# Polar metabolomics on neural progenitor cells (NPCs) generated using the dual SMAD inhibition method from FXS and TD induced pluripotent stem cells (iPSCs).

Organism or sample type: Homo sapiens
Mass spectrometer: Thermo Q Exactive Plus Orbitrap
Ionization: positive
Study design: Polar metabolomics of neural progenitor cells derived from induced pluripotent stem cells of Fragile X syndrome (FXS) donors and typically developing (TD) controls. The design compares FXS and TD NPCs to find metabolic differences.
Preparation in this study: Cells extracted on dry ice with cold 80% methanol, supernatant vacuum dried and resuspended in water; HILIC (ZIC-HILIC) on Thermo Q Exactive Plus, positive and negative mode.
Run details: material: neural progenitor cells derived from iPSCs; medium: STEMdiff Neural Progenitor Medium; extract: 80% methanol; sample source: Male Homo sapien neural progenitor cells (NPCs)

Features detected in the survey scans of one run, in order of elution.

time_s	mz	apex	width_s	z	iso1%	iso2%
713	123.060	3.3e4	22	-	-	-
713	222.149	3.0e4	14	-	-	-
714	405.009	1.0e5	12	-	-	-
714	215.154	7.2e4	74	-	-	-
714	563.978	5.2e4	19	-	-	-
714	156.150	4.9e4	69	-	-	-
714	152.107	4.6e4	23	-	-	-
716	523.998	3.0e5	17	1	12	-
716	161.129	9.6e4	23	-	-	-
716	603.024	7.2e4	10	-	-	-
716	388.181	4.8e4	16	-	-	-
716	186.149	4.3e4	50	-	-	-
716	111.081	4.3e4	12	-	-	-
716	182.093	4.2e4	17	-	-	-
716	586.994	4.1e4	9	-	-	-
716	159.100	4.1e4	10	-	-	-
716	278.211	3.0e4	27	-	-	-
717	545.982	7.5e4	17	-	-	-
717	389.345	4.0e4	29	-	-	-
717	208.170	3.4e4	23	-	-	-
717	181.108	3.3e4	14	-	-	-
719	174.149	6.4e4	207	-	-	-
720	243.158	1.1e5	20	-	-	-
720	100.025	6.6e4	62	-	-	-
720	107.086	4.3e4	12	-	-	-
720	121.101	3.5e4	25	-	-	-
721	362.211	4.9e4	35	-	-	-
721	271.227	4.4e4	72	-	-	-
721	212.106	4.0e4	6	-	-	-
721	83.050	3.8e4	13	-	-	-
721	169.086	3.6e4	36	-	-	-
723	744.860	9.7e4	19	-	-	-
724	213.148	4.2e4	30	-	-	-
724	213.094	3.6e4	23	-	-	-
724	202.922	3.3e4	7	-	-	-
726	157.170	1.2e5	68	-	-	-
726	210.149	4.8e4	84	-	-	-
726	194.154	3.6e4	6	-	-	-
726	171.139	3.4e4	7	-	-	-
726	165.102	3.3e4	22	-	-	-
726	111.075	3.0e4	16	-	-	-
727	242.907	7.1e4	55	-	-	-
727	178.097	5.4e4	14	-	-	-
727	187.108	4.0e4	9	-	-	-
727	313.176	3.8e4	35	-	-	-
727	232.169	3.5e4	19	-	-	-
729	220.925	2.4e5	72	-	-	-
729	744.679	9.5e4	19	-	-	-
729	129.139	5.1e4	59	-	-	-
729	197.017	5.1e4	23	-	-	-
729	82.066	4.9e4	27	-	-	-
729	340.884	4.9e4	56	-	-	-
729	151.112	4.0e4	9	-	-	-
730	164.930	3.0e5	71	-	-	-
730	223.955	1.5e5	65	-	-	-
730	165.071	5.1e4	19	-	-	-
730	108.081	4.8e4	36	-	-	-
730	145.122	3.3e4	14	-	-	-
732	197.128	4.2e4	23	-	-	-
732	186.222	4.1e4	29	-	-	-
732	383.217	3.9e4	14	-	-	-
732	125.060	3.8e4	29	-	-	-
733	167.082	1.1e5	62	-	-	-
733	120.973	1.1e5	62	-	-	-
733	115.054	5.0e4	21	-	-	-
733	188.128	5.0e4	99	-	-	-
733	199.133	4.9e4	26	-	-	-
733	219.983	4.6e4	43	-	-	-
733	186.008	4.6e4	9	-	-	-
733	198.124	4.2e4	27	-	-	-
733	182.092	4.2e4	24	-	-	-
734	280.984	7.3e4	75	-	-	-
734	181.031	7.1e4	14	-	-	-
734	198.112	5.6e4	139	-	-	-
734	182.118	4.6e4	23	-	-	-
734	154.123	4.4e4	93	-	-	-
734	239.932	4.1e4	11	-	-	-
736	222.920	9.0e4	49	-	-	-
736	205.004	8.8e4	79	-	-	-
736	191.093	7.3e4	98	-	-	-
736	150.091	5.3e4	82	-	-	-
736	197.008	5.3e4	24	-	-	-
736	436.342	4.3e4	84	-	-	-
736	255.232	4.1e4	11	-	-	-
737	128.954	4.6e5	65	-	-	-
737	122.007	1.6e5	69	-	-	-
737	217.950	1.1e5	66	-	-	-
737	135.067	5.6e4	30	-	-	-
737	244.033	5.5e4	72	-	-	-
737	225.196	5.4e4	118	-	-	-
737	315.272	5.3e4	11	-	-	-
737	284.295	4.6e4	21	-	-	-
737	193.095	4.6e4	9	-	-	-
737	200.165	4.4e4	78	-	-	-
737	236.164	4.4e4	13	-	-	-
737	161.082	3.9e4	10	-	-	-
739	201.973	1.9e5	73	-	-	-
739	203.223	6.5e4	53	-	-	-
739	150.027	6.1e4	119	-	-	-
739	183.975	6.0e4	78	-	-	-
